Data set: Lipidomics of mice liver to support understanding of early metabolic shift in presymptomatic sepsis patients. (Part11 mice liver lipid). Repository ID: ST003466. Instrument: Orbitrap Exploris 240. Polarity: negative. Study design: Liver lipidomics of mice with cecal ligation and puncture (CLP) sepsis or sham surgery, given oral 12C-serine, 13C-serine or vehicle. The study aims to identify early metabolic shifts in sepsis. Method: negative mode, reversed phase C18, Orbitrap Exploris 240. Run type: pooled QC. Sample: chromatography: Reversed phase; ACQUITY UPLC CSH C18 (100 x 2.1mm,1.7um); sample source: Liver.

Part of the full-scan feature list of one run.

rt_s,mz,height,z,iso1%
49,409.930,7.5e5,1,20
49,419.959,5.4e5,-,-
49,367.988,3.2e5,-,-
49,294.885,2.0e5,-,-
49,429.987,1.8e5,-,-
49,414.011,1.7e5,-,-
50,414.995,9.6e5,1,27
50,477.964,6.3e5,1,36
50,487.993,4.1e5,1,31
50,325.996,2.5e5,-,-
50,345.031,1.8e5,-,-
51,535.019,6.1e5,1,36
52,311.169,4.0e5,-,-
52,301.023,2.8e5,-,-
52,425.053,2.0e5,1,39
53,396.001,1.2e6,1,41
53,297.047,1.2e6,1,19
53,651.122,1.0e6,-,-
53,479.030,9.7e5,1,33
53,697.128,8.5e5,1,51
53,473.054,6.8e5,1,34
53,497.954,5.2e5,1,38
53,401.052,5.0e5,1,26
53,300.026,4.5e5,-,-
53,497.034,4.4e5,1,22
53,445.060,4.3e5,1,31
53,441.937,4.3e5,-,-
53,470.978,4.2e5,-,-
53,653.121,3.8e5,1,44
53,433.042,3.3e5,-,-
53,442.025,3.2e5,1,35
53,460.950,2.9e5,1,32
53,445.976,2.7e5,1,38
53,451.966,2.6e5,1,47
53,756.073,2.1e5,-,-
53,456.005,2.0e5,-,-
53,678.080,1.8e5,-,-
53,563.051,1.7e5,-,-
53,421.226,1.7e5,-,-
53,472.057,1.6e5,-,-
